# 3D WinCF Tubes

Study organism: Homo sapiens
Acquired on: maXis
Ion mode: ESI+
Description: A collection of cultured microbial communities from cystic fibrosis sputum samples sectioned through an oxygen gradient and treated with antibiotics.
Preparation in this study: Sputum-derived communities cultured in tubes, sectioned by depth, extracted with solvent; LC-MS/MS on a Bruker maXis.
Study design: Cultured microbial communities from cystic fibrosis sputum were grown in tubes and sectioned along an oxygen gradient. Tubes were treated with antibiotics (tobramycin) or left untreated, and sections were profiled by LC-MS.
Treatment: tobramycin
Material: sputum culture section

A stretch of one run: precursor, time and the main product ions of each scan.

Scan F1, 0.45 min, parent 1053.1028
[922.0060,100]
[190.0112,25]
[923.0078,21]
[132.0998,12]
[136.0585,11]
[133.0952,6]
[138.0957,6]
[922.1403,5]
[923.1540,4]
[924.0001,4]

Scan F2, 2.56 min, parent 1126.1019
[205.0957,100]
[188.0680,39]
[206.0972,22]
[922.0168,18]
[938.5695,12]
[923.0129,12]
[739.9540,10]
[835.3999,10]
[785.4095,9]
[146.0555,9]
[841.1379,9]
[128.0445,9]
[153.9122,9]
[992.8322,9]
[243.0549,9]
[249.0696,8]
[337.1657,8]
[741.2198,8]

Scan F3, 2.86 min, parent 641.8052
[556.7488,100]
[471.7114,41]
[557.2514,28]
[171.0732,27]
[472.2175,24]
[198.1241,21]
[315.1689,19]
[557.7476,18]
[171.1101,18]
[557.7924,17]
[270.1436,17]
[548.5867,17]
[310.1041,17]
[376.7083,17]
[639.3299,17]
[268.1242,16]
[197.0902,16]
[376.7507,16]

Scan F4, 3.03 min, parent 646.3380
[646.3434,100]
[329.1433,43]
[426.2690,43]
[313.1811,42]
[171.0753,38]
[434.1893,37]
[319.1620,37]
[213.1546,33]
[268.1280,30]
[644.3179,29]
[325.1561,28]
[416.1846,27]
[330.1501,27]
[360.6884,27]
[547.2695,24]
[423.6758,24]
[497.2272,23]
[195.1109,23]

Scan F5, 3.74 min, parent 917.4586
[917.4559,100]
[877.9159,42]
[571.2659,39]
[786.3537,35]
[97.0359,31]
[444.2137,30]
[50.9862,29]
[885.8024,29]
[112.0469,28]
[173.0961,28]
[189.0864,28]
[311.1026,28]
[528.2418,28]
[647.3292,27]
[683.3619,27]
[787.3796,27]
[359.1144,26]
[257.1275,25]

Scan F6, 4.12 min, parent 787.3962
[215.1372,100]
[216.1412,22]
[170.9392,21]
[302.1648,20]
[431.2715,20]
[759.4506,19]
[672.1532,19]
[218.1184,18]
[394.1995,18]
[446.2147,18]
[101.0700,17]
[519.2075,17]
[728.3693,17]
[173.1162,17]
[205.0986,17]
[298.0832,17]
[221.1292,16]
[388.1801,16]

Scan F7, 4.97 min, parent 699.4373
[369.1934,100]
[387.2052,47]
[353.2277,37]
[368.2151,19]
[367.2052,17]
[351.1789,16]
[370.1993,16]
[371.1962,15]
[375.2069,15]
[110.0672,15]
[354.2339,15]
[388.2063,15]
[87.0979,14]
[371.2375,14]
[699.4424,14]
[171.0742,14]
[86.0934,14]
[617.3839,13]

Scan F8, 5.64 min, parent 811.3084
[425.1352,100]
[426.1367,36]
[409.1651,14]
[428.1303,11]
[427.1369,10]
[425.2160,8]
[270.9709,8]
[184.0688,7]
[343.9929,7]
[515.1703,7]
[328.2284,7]
[659.1110,7]
[590.0002,7]
[353.1523,7]
[227.1675,6]
[729.9040,6]
[405.9322,6]
[497.3429,6]

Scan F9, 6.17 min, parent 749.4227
[437.1937,100]
[438.1969,21]
[439.1981,16]
[335.2206,8]
[416.2089,5]
[415.2134,5]
[602.2267,5]
[137.1588,4]
[119.0797,4]
[228.1277,4]
[278.2247,3]
[200.1471,3]
[218.2391,3]
[274.1185,3]
[336.2509,3]
[436.7051,3]
[437.2981,3]
[141.1617,3]

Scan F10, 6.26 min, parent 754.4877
[437.1944,100]
[438.1947,42]
[184.0708,19]
[439.2038,9]
[311.6606,8]
[521.2933,8]
[86.0898,8]
[185.0754,8]
[392.0476,8]
[578.1873,7]
[145.0496,7]
[346.0498,7]
[383.1989,7]
[185.1592,7]
[571.0682,7]
[356.8830,7]
[433.7893,7]
[555.0031,7]

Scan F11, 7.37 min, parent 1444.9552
[482.3224,100]
[483.3280,40]
[963.6346,38]
[524.3673,20]
[964.6384,18]
[547.3708,10]
[526.2919,10]
[104.1002,9]
[465.3967,9]
[725.5668,9]
[464.3467,9]
[482.4139,8]
[965.6235,8]
[465.3153,8]
[546.3572,8]
[125.0883,7]
[484.3344,7]
[771.4901,7]

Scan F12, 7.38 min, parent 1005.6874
[524.3709,100]
[525.3726,42]
[526.2869,17]
[526.3785,10]
[546.3497,8]
[184.0731,7]
[506.3551,5]
[482.3250,4]
[507.3592,4]
[527.2923,4]
[504.3155,4]
[399.2837,3]
[528.3422,3]
[636.2012,3]
[341.2953,2]
[482.4201,2]
[104.1041,2]
[327.0774,2]

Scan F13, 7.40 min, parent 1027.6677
[546.3524,100]
[547.3542,27]
[548.3616,17]
[524.3657,14]
[104.1034,12]
[487.2753,9]
[488.2809,8]
[525.3732,7]
[546.1876,5]
[78.9298,4]
[524.2797,4]
[522.3970,4]
[156.1947,4]
[506.3701,3]
[539.0290,3]
[901.2885,3]
[483.3199,3]
[515.0400,3]

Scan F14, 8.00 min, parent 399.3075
[399.3068,100]
[150.0796,19]
[181.1081,16]
[131.0791,16]
[143.0979,16]
[199.1584,16]
[286.0814,16]
[124.9972,15]
[202.1318,15]
[212.1185,15]
[110.1029,14]
[184.0732,14]
[283.2541,14]
[112.8397,14]
[171.1135,14]
[314.1963,13]
[359.1552,13]
[309.2791,13]

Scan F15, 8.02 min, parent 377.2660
[182.0811,100]
[377.2626,36]
[107.0640,34]
[143.0843,33]
[91.0509,32]
[195.1140,32]
[183.0914,31]
[134.0821,29]
[196.0980,29]
[135.0829,27]
[195.0939,27]
[339.2756,27]
[93.0306,26]
[133.0849,26]
[311.2923,25]
[350.6579,24]
[184.0789,24]
[132.0481,23]

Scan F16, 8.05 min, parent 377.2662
[182.0809,100]
[377.2664,91]
[121.0615,61]
[96.0770,57]
[362.3494,53]
[105.0588,52]
[124.0743,52]
[94.0612,48]
[145.0976,48]
[203.1166,45]
[214.0948,45]
[183.0816,43]
[86.0936,42]
[171.1110,41]
[107.0518,40]
[166.0702,40]
[201.1608,39]
[277.0920,38]

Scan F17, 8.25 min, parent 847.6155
[184.0713,100]
[661.6102,22]
[662.6166,17]
[477.3528,12]
[478.3282,11]
[185.0713,10]
[577.5376,9]
[186.0731,7]
[782.5638,7]
[341.2944,7]
[86.0926,7]
[152.9079,6]
[542.4855,6]
[205.1301,6]
[104.1025,6]
[243.0582,6]
[518.3522,6]
[426.6688,6]

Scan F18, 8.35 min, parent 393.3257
[393.3223,100]
[184.0695,18]
[154.9477,12]
[175.1100,12]
[157.1354,12]
[195.0865,11]
[349.1561,10]
[119.0774,10]
[182.0777,10]
[140.0256,10]
[254.2514,10]
[189.9508,9]
[245.1237,9]
[294.1942,9]
[149.0226,9]
[201.1242,9]
[183.0854,9]
[240.1016,9]

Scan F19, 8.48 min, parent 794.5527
[184.0701,100]
[535.4341,86]
[617.5171,42]
[277.2070,31]
[124.0079,28]
[606.5698,23]
[613.4713,20]
[341.3022,19]
[635.5085,19]
[495.4109,18]
[575.4999,17]
[123.1130,15]
[185.0740,15]
[464.3126,15]
[636.5187,15]
[658.4473,15]
[737.5332,15]
[519.4210,15]

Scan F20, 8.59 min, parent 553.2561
[553.2516,100]
[419.1850,17]
[99.0438,12]
[551.3615,12]
[265.1360,11]
[57.0071,11]
[109.0956,11]
[180.1490,11]
[179.1365,10]
[198.1273,10]
[119.0822,10]
[177.1096,10]
[244.1504,10]
[264.2563,10]
[337.2066,10]
[197.0236,10]
[447.3119,10]
[125.0261,10]

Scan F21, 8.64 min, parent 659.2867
[659.2857,100]
[184.0732,17]
[583.2501,10]
[640.3173,9]
[186.0859,9]
[639.3270,7]
[582.2542,7]
[319.2237,7]
[452.3845,7]
[112.0683,7]
[282.1916,7]
[144.0700,7]
[323.1818,7]
[505.2802,7]
[585.2557,6]
[267.1145,6]
[337.2108,6]
[551.3297,6]

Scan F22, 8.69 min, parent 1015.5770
[659.2863,100]
[661.3323,28]
[660.2818,27]
[379.2786,24]
[782.5669,17]
[660.3652,16]
[610.4650,16]
[679.4922,15]
[184.0707,15]
[663.2218,14]
[375.2867,14]
[140.0632,13]
[308.2942,13]
[757.5540,13]
[377.2610,13]
[378.2849,13]
[212.0897,12]
[279.1773,12]

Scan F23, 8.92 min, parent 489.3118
[489.3109,100]
[89.0571,12]
[125.0795,12]
[201.0518,11]
[258.1365,11]
[83.0824,11]
[184.0699,11]
[87.0221,11]
[121.0638,11]
[363.1765,10]
[139.0816,10]
[247.1228,10]
[251.0474,10]
[380.2750,10]
[427.3184,10]
[267.0949,10]
[190.1702,9]
[378.3199,9]

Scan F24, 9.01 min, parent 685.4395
[685.4365,100]
[184.0712,47]
[683.4798,20]
[426.3819,20]
[615.3866,17]
[334.2057,14]
[379.2368,14]
[107.0888,14]
[171.0721,14]
[279.2438,14]
[295.2249,14]
[154.9230,13]
[191.1060,13]
[243.2041,13]
[547.4899,13]
[219.1711,13]
[233.2332,13]
[665.4765,13]

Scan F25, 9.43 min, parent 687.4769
[687.4794,100]
[685.4360,64]
[184.0696,38]
[684.4631,19]
[184.1168,17]
[339.2857,17]
[112.0408,16]
[262.2567,16]
[630.9030,15]
[117.0897,14]
[685.5912,14]
[177.0872,14]
[684.6736,14]
[301.2426,14]
[407.2518,14]
[501.4486,13]
[310.1678,13]
[403.2119,13]

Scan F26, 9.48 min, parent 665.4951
[665.4970,100]
[607.3912,19]
[663.4834,17]
[264.2667,15]
[551.3306,15]
[409.2525,12]
[155.1012,12]
[663.4523,10]
[662.4847,10]
[646.6078,9]
[353.2238,9]
[282.2739,8]
[646.5067,7]
[495.2628,7]
[111.8558,7]
[539.9993,7]
[338.2699,7]
[113.0954,7]

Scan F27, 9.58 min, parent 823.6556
[423.3230,100]
[184.0702,77]
[441.3315,27]
[424.3263,23]
[185.0719,15]
[264.2638,13]
[297.0944,11]
[442.3324,10]
[279.0835,10]
[425.3307,10]
[641.5038,9]
[422.3140,8]
[821.4786,8]
[821.5673,8]
[764.4932,8]
[753.5803,8]
[763.5038,7]
[820.6405,7]

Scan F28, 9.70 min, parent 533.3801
[533.3797,100]
[489.3656,39]
[376.2801,30]
[531.4066,27]
[95.0859,26]
[531.4783,24]
[447.3123,20]
[265.2592,20]
[83.0553,19]
[86.0549,19]
[189.0944,19]
[144.1105,18]
[263.8948,17]
[234.1130,17]
[176.9934,17]
[490.3778,17]
[515.3748,17]
[315.2722,16]

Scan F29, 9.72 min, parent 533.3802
[533.3784,100]
[195.0983,22]
[221.1460,15]
[95.0790,13]
[531.3702,12]
[190.1052,12]
[531.4048,12]
[264.2668,12]
[155.1094,11]
[282.2707,11]
[493.4331,11]
[251.0350,11]
[252.2680,10]
[313.2705,10]
[339.3134,10]
[493.4949,10]
[286.2196,10]
[277.1484,9]

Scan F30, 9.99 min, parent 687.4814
[685.4385,100]
[184.0702,83]
[687.4757,73]
[175.1008,56]
[249.1490,50]
[89.0571,37]
[360.3283,35]
[121.0988,34]
[573.3759,34]
[258.9453,33]
[155.0964,32]
[251.0856,32]
[375.2372,32]
[284.1686,32]
[239.2402,31]
[444.3828,31]
[277.2162,30]
[321.9180,30]

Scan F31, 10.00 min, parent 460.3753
[460.3733,100]
[418.3300,64]
[458.4713,16]
[394.3379,10]
[173.0643,10]
[179.1766,10]
[400.2977,10]
[324.2009,9]
[458.3100,9]
[229.1526,8]
[420.3341,8]
[275.2026,8]
[124.0722,7]
[419.3317,7]
[245.2016,7]
[337.1667,7]
[202.1235,7]
[178.9957,6]

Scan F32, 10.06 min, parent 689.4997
[687.4811,100]
[689.5024,70]
[341.3045,55]
[686.4686,37]
[351.2585,36]
[686.4389,32]
[81.0673,30]
[393.2502,28]
[296.2338,27]
[601.3964,27]
[136.1227,26]
[320.2120,26]
[246.8357,26]
[295.0853,26]
[263.9112,25]
[107.0479,25]
[238.1745,25]
[326.0400,25]

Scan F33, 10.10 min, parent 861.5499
[527.2974,100]
[471.2377,97]
[415.1745,84]
[528.3029,50]
[638.3027,32]
[731.4180,28]
[184.0701,27]
[859.5453,26]
[620.3029,26]
[472.2375,26]
[581.2390,23]
[563.2236,22]
[582.2438,22]
[284.0039,21]
[149.0578,19]
[619.2904,18]
[799.5393,17]
[675.3632,17]

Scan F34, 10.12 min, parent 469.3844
[469.3867,100]
[382.3163,12]
[141.1215,10]
[453.4330,9]
[182.0993,8]
[399.2759,8]
[467.4344,8]
[426.3775,7]
[366.6873,7]
[281.2969,7]
[288.1360,7]
[417.1270,6]
[368.3721,6]
[275.8887,6]
[466.3859,6]
[264.0883,6]
[313.2949,6]
[267.2766,5]

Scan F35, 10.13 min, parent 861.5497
[527.2971,100]
[415.1740,89]
[471.2335,68]
[528.3038,55]
[603.5340,43]
[581.2365,37]
[675.3536,36]
[583.3711,35]
[619.2961,34]
[637.2928,32]
[184.0707,30]
[564.2659,22]
[283.9955,21]
[638.3003,18]
[858.6008,18]
[416.1759,17]
[666.4894,17]
[472.2403,16]

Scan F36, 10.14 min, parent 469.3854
[469.3841,100]
[416.8717,13]
[467.3931,11]
[170.9317,11]
[247.2416,11]
[383.3241,11]
[155.9516,11]
[191.0456,11]
[237.1109,11]
[135.1178,10]
[409.3929,10]
[307.2760,10]
[126.0865,9]
[254.2452,9]
[311.0894,9]
[466.4314,9]
[384.3250,8]
[311.2858,8]

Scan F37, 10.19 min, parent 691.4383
[691.4390,100]
[689.4916,71]
[251.0860,60]
[688.4714,42]
[184.0703,40]
[351.2088,22]
[632.4352,21]
[206.0849,21]
[270.0982,19]
[325.1648,19]
[319.2143,17]
[289.1761,17]
[308.1577,17]
[355.2252,17]
[579.3042,17]
[653.3168,16]
[255.1584,16]
[520.2969,16]

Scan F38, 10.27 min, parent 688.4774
[269.1010,100]
[688.4801,48]
[251.0876,44]
[233.0807,30]
[686.4529,25]
[325.1633,23]
[631.4141,20]
[205.0860,17]
[309.1463,16]
[263.1430,16]
[253.1037,15]
[307.1519,15]
[628.4500,15]
[308.1528,14]
[686.5465,14]
[215.0589,13]
[341.3262,11]
[107.9609,11]

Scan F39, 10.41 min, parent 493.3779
[405.3235,100]
[434.3250,49]
[433.3148,43]
[452.3298,24]
[253.0363,23]
[451.3294,23]
[406.3284,22]
[309.1029,17]
[365.1662,15]
[455.2975,11]
[493.3781,11]
[435.3272,10]
[311.7943,9]
[182.0791,9]
[285.1778,9]
[405.3767,8]
[326.1974,8]
[129.0523,7]

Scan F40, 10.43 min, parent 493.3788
[405.3252,100]
[433.3194,86]
[451.3306,35]
[406.3291,24]
[434.3252,24]
[454.3212,23]
[493.3820,18]
[407.3373,17]
[452.3316,15]
[405.3996,15]
[109.1165,11]
[309.1039,11]
[223.1176,9]
[253.0374,9]
[109.0604,9]
[239.2000,9]
[212.2374,9]
[256.8732,9]

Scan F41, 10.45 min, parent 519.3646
[519.3652,100]
[407.2403,67]
[408.2426,16]
[359.3063,14]
[278.1108,12]
[110.0550,10]
[307.0984,10]
[125.0951,10]
[120.0791,10]
[174.1198,9]
[313.2073,9]
[180.1438,9]
[517.4048,9]
[457.3446,9]
[414.3308,9]
[500.3679,9]
[165.0472,9]
[227.9598,9]

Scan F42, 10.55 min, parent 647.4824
[647.4862,100]
[264.2659,23]
[535.3256,16]
[336.2250,9]
[97.0971,9]
[282.2788,9]
[517.3181,8]
[533.3738,8]
[391.2469,8]
[645.4656,8]
[335.2207,7]
[115.0832,7]
[133.0854,7]
[165.1625,7]
[606.4556,6]
[253.2704,6]
[412.3392,6]
[607.3665,6]

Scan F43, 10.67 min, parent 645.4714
[645.4676,100]
[264.2679,31]
[389.2327,28]
[314.2717,24]
[239.2341,21]
[259.2078,17]
[262.1477,16]
[125.0930,16]
[133.0830,15]
[420.3496,15]
[89.0572,15]
[591.4907,15]
[262.2475,15]
[321.2766,15]
[140.0635,15]
[196.1962,15]
[254.0712,15]
[335.2157,15]

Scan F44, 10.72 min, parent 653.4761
[653.4726,100]
[264.2681,37]
[650.4999,17]
[282.2872,16]
[337.2356,16]
[115.0831,15]
[425.0373,15]
[109.0605,15]
[404.3733,15]
[353.2396,14]
[173.1247,14]
[193.1508,14]
[632.4929,14]
[317.1283,13]
[325.2975,13]
[231.1435,13]
[193.1066,13]
[382.3055,13]

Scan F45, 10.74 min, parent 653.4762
[653.4708,100]
[264.2658,31]
[650.4963,27]
[338.2814,14]
[374.2715,13]
[612.5258,13]
[651.5087,13]
[371.2894,12]
[518.0504,12]
[364.3129,12]
[615.5010,12]
[437.3669,11]
[248.2119,11]
[339.2473,11]
[317.1979,11]
[393.1162,11]
[254.2867,11]
[324.3302,11]

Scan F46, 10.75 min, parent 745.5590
[184.0714,100]
[603.5361,75]
[604.5341,35]
[605.5366,29]
[617.5092,24]
[149.1292,15]
[526.0121,14]
[337.2721,13]
[622.5437,13]
[83.0807,12]
[306.2837,12]
[606.5508,12]
[339.4157,12]
[577.4532,12]
[169.0503,12]
[551.7502,12]
[601.5200,12]
[481.3915,11]

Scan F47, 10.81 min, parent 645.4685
[645.4658,100]
[389.2308,19]
[335.2147,18]
[183.0636,16]
[643.5648,16]
[643.4969,12]
[205.1187,12]
[345.1927,11]
[393.2298,11]
[273.1649,11]
[299.3031,11]
[384.3830,11]
[442.8747,11]
[533.4088,11]
[265.2762,10]
[264.2748,10]
[311.2574,10]
[133.0804,10]

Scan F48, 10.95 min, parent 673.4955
[671.4849,100]
[673.4984,88]
[391.2468,52]
[533.3817,34]
[615.5020,27]
[585.4107,27]
[586.4199,27]
[655.4698,24]
[671.5380,22]
[557.4133,22]
[564.0220,20]
[544.3730,18]
[221.1560,18]
[392.2408,18]
[657.5003,18]
[269.0996,17]
[433.3035,17]
[186.2213,16]

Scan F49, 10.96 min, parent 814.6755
[184.0716,100]
[264.2657,41]
[616.6101,26]
[295.0744,20]
[108.9420,19]
[634.6033,19]
[811.6016,19]
[249.0798,18]
[263.0878,18]
[87.0410,16]
[439.1970,16]
[810.5730,16]
[605.5370,16]
[707.4653,16]
[796.6576,15]
[123.0755,15]
[142.1175,15]
[252.2568,15]

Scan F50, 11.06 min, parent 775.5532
[184.0702,100]
[771.6111,15]
[185.0734,14]
[618.5229,12]
[267.9569,11]
[206.1341,11]
[153.8513,9]
[179.1237,9]
[641.5104,9]
[89.0610,9]
[93.0654,9]
[184.1024,9]
[517.4037,8]
[756.5450,8]
[773.6158,8]
[165.1113,8]
[515.3697,8]
[597.4808,8]

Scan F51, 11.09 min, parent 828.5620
[355.0670,100]
[828.5717,93]
[334.1655,82]
[124.0769,74]
[645.4962,71]
[768.5363,71]
[162.0554,64]
[264.2678,64]
[384.3415,64]
[376.6948,63]
[800.3699,61]
[152.1180,59]
[687.6435,57]
[319.1994,56]
[336.2592,56]
[385.3788,55]
[825.5429,53]
[759.4648,50]

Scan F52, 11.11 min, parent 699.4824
[184.0714,100]
[117.0924,12]
[99.0779,12]
[115.0705,11]
[521.3553,11]
[596.5064,10]
[272.2044,10]
[627.3466,10]
[643.4954,10]
[662.0273,10]
[219.1132,10]
[225.2197,10]
[529.3954,10]
[642.4950,10]
[319.2073,10]
[697.4799,10]
[203.1252,10]
[642.5297,10]

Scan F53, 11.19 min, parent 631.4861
[629.4717,100]
[631.4871,42]
[317.2096,11]
[73.0426,10]
[147.1353,9]
[205.1018,8]
[273.1847,8]
[629.5694,8]
[378.9231,8]
[353.2688,8]
[71.9457,7]
[201.1665,7]
[339.2869,7]
[375.2505,7]
[589.5573,7]
[628.5991,7]
[241.1993,7]
[291.1878,7]

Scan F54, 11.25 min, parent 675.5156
[675.5176,100]
[673.4985,44]
[616.5548,19]
[585.4004,19]
[204.1325,18]
[337.0066,18]
[430.0890,17]
[235.1501,16]
[216.9230,16]
[142.1249,15]
[247.2044,15]
[452.8670,15]
[361.3217,15]
[391.2463,15]
[616.6013,15]
[133.0830,15]
[227.1175,14]
[459.2858,14]

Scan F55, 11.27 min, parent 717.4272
[497.2799,100]
[498.2797,42]
[184.0708,38]
[577.5196,35]
[575.5037,29]
[717.4247,25]
[499.2871,21]
[244.1392,17]
[441.2153,17]
[715.6002,15]
[497.3623,14]
[658.5592,12]
[101.0666,12]
[151.1096,12]
[203.1289,12]
[647.4810,12]
[245.2275,12]
[231.1895,12]

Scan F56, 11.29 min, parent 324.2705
[324.2706,100]
[99.0097,19]
[266.1733,9]
[113.0156,7]
[224.0928,7]
[98.0042,6]
[114.0213,6]
[226.0970,6]
[100.0211,6]
[112.0158,5]
[162.0425,5]
[150.1018,5]
[187.2240,5]
[225.1296,5]
[196.1099,5]
[155.0692,5]
[266.1993,4]
[195.0618,4]

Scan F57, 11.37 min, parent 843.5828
[843.5721,100]
[670.4307,83]
[317.0254,79]
[615.4935,53]
[841.5961,50]
[838.6750,47]
[163.1450,46]
[291.2186,45]
[782.5540,45]
[678.4776,43]
[273.1587,42]
[322.0677,42]
[684.6500,42]
[565.6857,41]
[617.4992,41]
[774.6140,40]
[723.4944,38]
[175.1312,38]

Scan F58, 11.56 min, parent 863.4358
[863.4388,100]
[429.2465,24]
[281.1375,22]
[413.2045,20]
[430.2532,18]
[119.0824,18]
[428.2521,18]
[207.9990,17]
[223.0881,17]
[322.2142,16]
[106.9615,15]
[480.1927,15]
[124.0856,15]
[681.5262,15]
[780.5346,14]
[271.1355,14]
[249.1114,14]
[314.1617,14]

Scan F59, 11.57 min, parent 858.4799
[427.2498,100]
[119.0815,49]
[428.2531,26]
[574.3092,23]
[573.3097,20]
[841.4611,17]
[120.0877,16]
[413.2161,15]
[415.2081,14]
[429.2426,13]
[129.0504,12]
[414.2155,12]
[281.1343,11]
[111.0406,10]
[245.8649,10]
[135.0779,10]
[279.0842,9]
[280.1180,9]

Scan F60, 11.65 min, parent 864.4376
[864.4382,100]
[119.0833,34]
[861.5646,22]
[862.7032,22]
[133.0645,22]
[320.1371,20]
[782.5459,20]
[836.4834,20]
[415.2130,19]
[579.3794,18]
[136.0785,18]
[718.0378,17]
[797.5954,17]
[228.1280,17]
[429.2480,17]
[740.4812,17]
[428.2519,16]
[430.2357,16]
